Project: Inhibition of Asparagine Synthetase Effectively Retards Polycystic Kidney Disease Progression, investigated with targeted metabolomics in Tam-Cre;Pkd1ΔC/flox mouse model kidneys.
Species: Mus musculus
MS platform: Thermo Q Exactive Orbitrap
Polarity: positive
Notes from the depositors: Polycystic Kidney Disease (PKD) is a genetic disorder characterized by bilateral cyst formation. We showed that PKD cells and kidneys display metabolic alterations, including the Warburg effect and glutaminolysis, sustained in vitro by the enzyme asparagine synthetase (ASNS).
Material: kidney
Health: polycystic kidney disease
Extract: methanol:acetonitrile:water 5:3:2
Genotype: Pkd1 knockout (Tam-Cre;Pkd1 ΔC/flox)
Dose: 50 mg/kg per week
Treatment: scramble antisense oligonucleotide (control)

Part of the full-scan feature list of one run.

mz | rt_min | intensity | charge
218.139 | 1.89 | 2.9e6 | 1
403.233 | 1.90 | 3.4e6 | -
246.243 | 1.90 | 3.7e6 | 1
89.507 | 1.90 | 3.2e6 | -
206.081 | 1.90 | 2.4e6 | 1
154.990 | 1.90 | 1.6e6 | -
274.184 | 1.91 | 5.5e6 | 1
115.075 | 1.91 | 3.6e6 | 1
115.076 | 1.91 | 2.9e6 | 1
99.512 | 1.92 | 2.1e6 | -
110.020 | 1.93 | 8.0e6 | -
316.248 | 1.93 | 3.2e6 | 1
276.199 | 1.93 | 1.8e6 | 1
185.115 | 1.94 | 2.9e6 | 1
163.133 | 1.94 | 1.8e6 | 1
109.101 | 1.94 | 3.1e6 | 1
111.020 | 1.95 | 9.6e6 | -
112.018 | 1.95 | 3.8e6 | -
110.020 | 1.96 | 8.2e6 | -
98.512 | 1.96 | 4.8e6 | -
274.274 | 1.97 | 1.3e7 | 1
301.285 | 1.97 | 4.8e6 | 1
302.215 | 1.97 | 1.7e6 | 1
232.137 | 1.97 | 1.7e6 | 1
230.248 | 1.98 | 2.2e6 | 1
290.269 | 1.98 | 1.7e6 | 1
98.512 | 1.98 | 4.6e6 | -
496.340 | 1.99 | 2.4e7 | 1
244.191 | 1.99 | 3.9e6 | 1
226.180 | 1.99 | 3.9e6 | 1
288.253 | 1.99 | 5.7e6 | 1
368.279 | 1.99 | 2.9e6 | 1
388.306 | 2.00 | 1.7e6 | 1
344.280 | 2.01 | 6.2e6 | 1
298.274 | 2.02 | 3.1e6 | 1
230.248 | 2.02 | 9.7e6 | 1
80.050 | 2.02 | 5.3e6 | -
110.020 | 2.03 | 7.1e6 | -
111.020 | 2.03 | 5.8e6 | -
703.575 | 2.04 | 9.1e6 | 1
370.295 | 2.04 | 6.9e6 | 1
80.050 | 2.04 | 6.2e6 | -
343.295 | 2.04 | 6.1e6 | 1
522.356 | 2.04 | 3.2e6 | 1
764.523 | 2.04 | 2.2e6 | 1
246.152 | 2.05 | 8.5e6 | 1
440.337 | 2.05 | 2.0e6 | 1
331.248 | 2.05 | 2.9e6 | 1
110.020 | 2.06 | 6.3e6 | -
650.439 | 2.06 | 2.5e6 | 1
396.311 | 2.06 | 5.9e6 | 1
343.286 | 2.06 | 2.5e6 | 2
110.020 | 2.07 | 6.7e6 | -
85.076 | 2.07 | 2.6e6 | -
496.340 | 2.07 | 1.3e8 | 1
524.371 | 2.07 | 4.5e7 | 1
518.322 | 2.07 | 4.2e6 | 1
296.146 | 2.07 | 2.0e6 | 2
80.050 | 2.08 | 7.3e6 | -
300.290 | 2.08 | 5.2e6 | 1
446.327 | 2.08 | 2.3e6 | 1
422.327 | 2.08 | 4.5e6 | 1
416.337 | 2.08 | 4.0e6 | 1
372.311 | 2.09 | 2.1e7 | 1
228.196 | 2.09 | 4.4e6 | 1
85.076 | 2.10 | 4.7e6 | -
482.324 | 2.10 | 3.8e6 | 1
83.061 | 2.10 | 3.4e6 | -
113.071 | 2.10 | 2.0e6 | -
786.601 | 2.10 | 3.1e6 | -
213.146 | 2.10 | 1.6e6 | 1
784.576 | 2.10 | 1.6e6 | 1
387.180 | 2.11 | 2.5e6 | 1
163.112 | 2.11 | 5.1e6 | 1
111.020 | 2.11 | 4.0e6 | -
442.353 | 2.11 | 2.6e6 | 1
304.300 | 2.11 | 1.7e8 | 1
398.326 | 2.12 | 2.6e7 | 1
782.570 | 2.12 | 1.3e7 | 1
806.570 | 2.12 | 6.7e6 | 1
734.570 | 2.12 | 3.8e6 | 1
258.279 | 2.12 | 3.4e6 | 1
808.586 | 2.12 | 3.2e6 | 1
810.601 | 2.12 | 3.0e6 | 1
472.342 | 2.12 | 3.0e6 | 1
740.523 | 2.12 | 2.8e6 | 1
830.570 | 2.12 | 2.7e6 | 1
331.248 | 2.12 | 2.1e6 | 1
74.096 | 2.12 | 1.7e6 | -
760.585 | 2.12 | 3.8e6 | 1
98.512 | 2.12 | 3.0e6 | -
80.050 | 2.13 | 9.2e6 | -
448.342 | 2.14 | 2.4e7 | 1
85.076 | 2.14 | 4.8e6 | -
83.061 | 2.14 | 4.3e6 | -
113.071 | 2.14 | 2.7e6 | -
124.087 | 2.14 | 1.7e6 | -
260.168 | 2.15 | 3.0e6 | 1
424.342 | 2.15 | 6.0e7 | 1
522.356 | 2.15 | 4.9e6 | 1
80.050 | 2.16 | 9.2e6 | -
474.358 | 2.16 | 1.6e6 | 1
158.154 | 2.16 | 6.1e6 | 1
80.050 | 2.17 | 1.0e7 | -
110.020 | 2.17 | 5.1e6 | -
415.212 | 2.17 | 2.4e6 | 1
85.076 | 2.18 | 4.9e6 | -
83.061 | 2.19 | 4.4e6 | -
450.358 | 2.20 | 4.2e6 | 1
179.107 | 2.20 | 3.6e6 | 1
80.050 | 2.21 | 1.1e7 | -
80.050 | 2.23 | 1.1e7 | -
124.087 | 2.24 | 3.3e6 | -
400.342 | 2.25 | 4.6e7 | 1
288.253 | 2.25 | 1.7e7 | 1
170.096 | 2.25 | 4.2e6 | 1
80.050 | 2.25 | 1.1e7 | -
195.102 | 2.26 | 5.1e6 | 1
526.293 | 2.26 | 3.9e6 | 1
110.020 | 2.27 | 6.4e6 | -
98.512 | 2.27 | 2.9e6 | -
766.539 | 2.27 | 2.7e6 | 1
167.070 | 2.27 | 2.2e6 | 1
89.507 | 2.27 | 1.8e6 | -
426.358 | 2.28 | 2.3e7 | 1
80.050 | 2.28 | 1.2e7 | -
110.020 | 2.28 | 5.2e6 | -
268.300 | 2.28 | 2.1e6 | 1
332.331 | 2.29 | 3.9e7 | 1
83.061 | 2.29 | 7.1e6 | -
80.050 | 2.29 | 9.8e6 | -
80.050 | 2.31 | 1.6e7 | -
113.071 | 2.33 | 5.9e6 | -
124.087 | 2.33 | 5.0e6 | 1
99.055 | 2.33 | 2.0e6 | 1
110.020 | 2.34 | 5.5e6 | -
526.293 | 2.34 | 5.2e6 | 1
752.516 | 2.35 | 3.3e6 | 1
708.490 | 2.36 | 6.6e6 | 1
713.445 | 2.36 | 2.0e6 | 1
80.050 | 2.36 | 1.6e7 | -
664.463 | 2.37 | 1.2e7 | 1
110.020 | 2.37 | 4.9e6 | -
669.419 | 2.37 | 3.7e6 | 1
395.363 | 2.37 | 3.2e6 | 1
620.437 | 2.37 | 1.8e7 | 1
625.392 | 2.37 | 5.0e6 | 1
396.332 | 2.37 | 2.8e6 | 1
357.261 | 2.38 | 5.7e6 | 1
352.306 | 2.38 | 5.0e6 | 1
401.287 | 2.38 | 2.9e6 | 1
335.279 | 2.38 | 2.4e6 | 1
308.280 | 2.38 | 1.9e6 | 1
291.253 | 2.38 | 1.6e6 | 1
576.411 | 2.38 | 2.5e7 | 1
113.071 | 2.38 | 8.0e6 | 1
581.366 | 2.38 | 7.8e6 | 1
124.087 | 2.38 | 5.5e6 | -
313.235 | 2.38 | 3.1e6 | 1
140.082 | 2.38 | 2.8e6 | 1
99.055 | 2.38 | 2.4e6 | -
532.385 | 2.38 | 2.4e7 | 1
537.340 | 2.38 | 8.8e6 | 1
85.076 | 2.38 | 8.2e6 | -
493.314 | 2.39 | 1.5e7 | 1
80.050 | 2.39 | 1.4e7 | -
83.061 | 2.39 | 7.7e6 | 1
399.251 | 2.39 | 1.8e6 | 1
488.358 | 2.39 | 2.1e7 | 1
444.332 | 2.39 | 1.6e7 | 1
449.287 | 2.39 | 1.5e7 | 1
405.261 | 2.40 | 1.0e7 | 1
400.306 | 2.40 | 9.3e6 | 1
81.045 | 2.40 | 4.7e6 | -
124.087 | 2.40 | 4.0e6 | -
83.061 | 2.41 | 6.4e6 | 1
361.235 | 2.41 | 4.1e6 | 1
356.280 | 2.41 | 3.7e6 | 1
80.050 | 2.42 | 1.8e7 | -
85.076 | 2.42 | 8.1e6 | -
99.055 | 2.42 | 3.3e6 | -
80.050 | 2.43 | 1.8e7 | -
326.378 | 2.43 | 4.0e6 | 1
80.050 | 2.44 | 1.5e7 | -
110.020 | 2.44 | 3.4e6 | -
80.050 | 2.46 | 1.8e7 | -
85.076 | 2.47 | 4.6e6 | -
83.061 | 2.47 | 3.9e6 | -
110.020 | 2.47 | 3.6e6 | -
284.331 | 2.48 | 2.7e6 | -
83.061 | 2.48 | 6.1e6 | -
80.050 | 2.49 | 1.7e7 | -
83.061 | 2.49 | 4.2e6 | -
80.050 | 2.50 | 1.6e7 | -
81.045 | 2.50 | 3.8e6 | -
80.050 | 2.52 | 1.7e7 | -
83.061 | 2.52 | 5.1e6 | -
113.071 | 2.52 | 3.2e6 | -
81.045 | 2.53 | 3.7e6 | -
83.061 | 2.53 | 5.3e6 | -
110.020 | 2.56 | 3.8e6 | -
80.050 | 2.56 | 1.8e7 | -
83.061 | 2.57 | 5.6e6 | -
531.408 | 2.57 | 1.8e6 | 1
85.076 | 2.59 | 5.5e6 | -
83.061 | 2.59 | 4.2e6 | -
428.373 | 2.59 | 1.8e6 | 1
83.061 | 2.60 | 6.0e6 | -
124.087 | 2.60 | 4.5e6 | -
80.050 | 2.61 | 1.9e7 | -
556.442 | 2.61 | 2.0e6 | 1
81.045 | 2.61 | 4.4e6 | -
512.416 | 2.62 | 2.8e6 | 1
124.087 | 2.63 | 3.9e6 | -
468.389 | 2.63 | 3.3e6 | 1
80.050 | 2.64 | 2.1e7 | -
110.020 | 2.64 | 3.0e6 | -
424.363 | 2.64 | 2.6e6 | 1
429.319 | 2.64 | 2.3e6 | 1
80.050 | 2.65 | 1.7e7 | -
338.342 | 2.67 | 2.8e6 | 1
80.050 | 2.69 | 1.9e7 | -
81.045 | 2.69 | 3.7e6 | -
83.061 | 2.70 | 5.1e6 | -
80.050 | 2.71 | 1.7e7 | -
85.076 | 2.72 | 6.1e6 | -
83.061 | 2.72 | 5.6e6 | -
81.045 | 2.72 | 4.2e6 | -
113.071 | 2.72 | 3.8e6 | -
99.055 | 2.72 | 2.7e6 | -
80.050 | 2.73 | 1.9e7 | -
80.050 | 2.74 | 1.8e7 | -
110.020 | 2.74 | 3.0e6 | -
85.076 | 2.75 | 6.4e6 | 1
80.050 | 2.76 | 2.0e7 | 1
85.076 | 2.78 | 4.2e6 | -
482.405 | 2.78 | 3.6e6 | 1
526.431 | 2.78 | 2.4e6 | 1
81.045 | 2.78 | 4.4e6 | -
83.061 | 2.79 | 6.3e6 | -
124.087 | 2.79 | 4.8e6 | -
113.071 | 2.79 | 4.3e6 | -
806.570 | 2.79 | 4.9e6 | 1
438.379 | 2.79 | 3.6e6 | 1
443.334 | 2.79 | 3.0e6 | 1
394.353 | 2.79 | 3.0e6 | 1
399.308 | 2.79 | 1.9e6 | 1
80.050 | 2.80 | 1.7e7 | -
113.071 | 2.80 | 4.4e6 | -
80.050 | 2.81 | 1.8e7 | -
80.050 | 2.83 | 1.9e7 | -
113.071 | 2.84 | 3.7e6 | -
80.050 | 2.85 | 1.4e7 | -
85.076 | 2.85 | 5.0e6 | -
83.061 | 2.86 | 5.2e6 | -
81.045 | 2.87 | 3.9e6 | -
85.076 | 2.88 | 5.8e6 | -
80.050 | 2.90 | 2.1e7 | -
83.061 | 2.92 | 3.1e6 | -
85.076 | 2.93 | 6.9e6 | -
113.071 | 2.93 | 3.5e6 | -
83.061 | 2.93 | 5.6e6 | -
80.050 | 2.94 | 1.7e7 | -
81.045 | 2.95 | 4.4e6 | -
113.071 | 2.95 | 4.4e6 | -
124.087 | 2.95 | 4.2e6 | -
83.061 | 2.95 | 6.1e6 | -
99.055 | 2.97 | 2.4e6 | -
80.050 | 2.98 | 1.7e7 | -
80.050 | 2.99 | 1.9e7 | -
85.076 | 2.99 | 2.3e6 | -
81.045 | 3.00 | 3.7e6 | -
83.061 | 3.01 | 5.0e6 | -
80.050 | 3.02 | 2.1e7 | -
85.076 | 3.02 | 6.5e6 | -
124.087 | 3.03 | 4.5e6 | -
140.082 | 3.03 | 1.8e6 | -
99.055 | 3.03 | 2.7e6 | -
83.061 | 3.04 | 6.1e6 | -
80.050 | 3.06 | 1.5e7 | -
85.076 | 3.06 | 5.4e6 | -
83.061 | 3.06 | 5.0e6 | -
80.050 | 3.07 | 1.6e7 | -
81.045 | 3.08 | 4.8e6 | -
85.076 | 3.08 | 5.3e6 | -
85.076 | 3.10 | 6.6e6 | -
83.061 | 3.10 | 6.1e6 | 1
80.050 | 3.11 | 1.5e7 | -
113.071 | 3.11 | 4.5e6 | 1
81.045 | 3.12 | 5.0e6 | -
124.087 | 3.12 | 4.7e6 | -
99.055 | 3.12 | 3.2e6 | -
80.050 | 3.12 | 1.5e7 | -
80.050 | 3.13 | 1.8e7 | -
83.061 | 3.14 | 3.1e6 | -
85.076 | 3.14 | 5.3e6 | -
80.050 | 3.15 | 1.5e7 | -
83.061 | 3.15 | 5.3e6 | -
113.071 | 3.15 | 4.4e6 | -
80.050 | 3.15 | 1.5e7 | -
124.087 | 3.16 | 4.8e6 | -
80.050 | 3.18 | 1.7e7 | -
113.071 | 3.20 | 3.7e6 | -
80.050 | 3.20 | 1.5e7 | -
81.045 | 3.20 | 4.4e6 | -
85.076 | 3.21 | 5.6e6 | -
83.061 | 3.21 | 5.5e6 | -
113.071 | 3.21 | 4.5e6 | -
99.055 | 3.21 | 2.8e6 | -
80.050 | 3.22 | 1.6e7 | -
80.050 | 3.22 | 1.5e7 | -
85.076 | 3.23 | 6.4e6 | -
99.055 | 3.23 | 2.9e6 | -
83.061 | 3.23 | 5.6e6 | -
80.050 | 3.24 | 1.5e7 | -
81.045 | 3.24 | 5.0e6 | -
124.087 | 3.24 | 4.0e6 | -
80.050 | 3.24 | 2.0e7 | -
80.050 | 3.25 | 1.6e7 | -
81.045 | 3.26 | 2.7e6 | -
83.061 | 3.27 | 3.4e6 | -
113.071 | 3.27 | 2.1e6 | -
80.050 | 3.28 | 1.7e7 | -
83.061 | 3.29 | 4.9e6 | -
99.055 | 3.29 | 2.9e6 | -
344.262 | 3.30 | 2.3e6 | 1
99.055 | 3.30 | 2.0e6 | 1
85.076 | 3.30 | 5.8e6 | -
124.087 | 3.31 | 5.0e6 | 1
113.071 | 3.31 | 4.6e6 | 1
85.076 | 3.33 | 5.8e6 | -
81.045 | 3.33 | 5.2e6 | -
83.061 | 3.35 | 5.7e6 | -
124.087 | 3.35 | 3.8e6 | -
87.092 | 3.35 | 1.7e6 | 1
80.050 | 3.36 | 1.6e7 | -
80.050 | 3.37 | 1.7e7 | -
85.076 | 3.38 | 4.8e6 | -
80.050 | 3.38 | 1.7e7 | -
81.045 | 3.39 | 3.6e6 | -
124.087 | 3.40 | 4.6e6 | -
85.076 | 3.40 | 7.2e6 | -
113.071 | 3.40 | 4.5e6 | 1
140.082 | 3.40 | 1.8e6 | 1
81.045 | 3.41 | 5.3e6 | -
99.055 | 3.41 | 2.6e6 | -
85.076 | 3.41 | 5.7e6 | -
83.061 | 3.42 | 5.1e6 | -
124.087 | 3.42 | 4.2e6 | -
536.165 | 3.42 | 3.6e6 | -
83.061 | 3.43 | 4.7e6 | -
80.050 | 3.43 | 1.5e7 | -
99.055 | 3.43 | 3.0e6 | -
80.050 | 3.44 | 1.5e7 | -
124.087 | 3.45 | 4.8e6 | -
80.050 | 3.46 | 1.6e7 | -
537.166 | 3.46 | 1.6e6 | -
83.061 | 3.47 | 5.3e6 | -
85.076 | 3.47 | 5.1e6 | -
85.076 | 3.47 | 5.8e6 | -
81.045 | 3.47 | 4.1e6 | -
113.071 | 3.47 | 3.0e6 | -
80.050 | 3.48 | 1.5e7 | -
85.076 | 3.50 | 6.7e6 | 1
113.071 | 3.50 | 3.7e6 | -
99.055 | 3.50 | 3.2e6 | -
80.050 | 3.51 | 1.7e7 | -
83.061 | 3.51 | 5.9e6 | -
80.050 | 3.52 | 1.7e7 | -
124.087 | 3.53 | 4.9e6 | 1
83.061 | 3.54 | 5.9e6 | -
81.045 | 3.55 | 4.8e6 | -
124.087 | 3.55 | 4.6e6 | -
80.050 | 3.56 | 1.3e7 | -
124.087 | 3.58 | 5.3e6 | -
113.071 | 3.58 | 4.3e6 | -
85.076 | 3.59 | 6.2e6 | -
81.045 | 3.59 | 5.4e6 | -
80.050 | 3.59 | 1.6e7 | -
83.061 | 3.61 | 5.8e6 | -
99.055 | 3.62 | 2.4e6 | -
85.076 | 3.64 | 5.4e6 | -
85.076 | 3.67 | 5.7e6 | -
81.045 | 3.67 | 5.6e6 | -
99.055 | 3.67 | 3.7e6 | -
80.050 | 3.70 | 1.3e7 | -
99.055 | 3.70 | 2.3e6 | -
80.050 | 3.70 | 1.7e7 | -
113.071 | 3.70 | 4.2e6 | -
83.061 | 3.71 | 4.1e6 | -
113.071 | 3.71 | 3.4e6 | -
99.055 | 3.71 | 2.8e6 | -
80.050 | 3.72 | 1.5e7 | -
80.050 | 3.74 | 1.9e7 | -
83.061 | 3.75 | 5.2e6 | -
81.045 | 3.75 | 4.7e6 | -
99.055 | 3.76 | 2.1e6 | -
110.020 | 3.76 | 1.8e6 | -
804.552 | 3.77 | 3.0e6 | 1
828.552 | 3.77 | 2.3e6 | 1
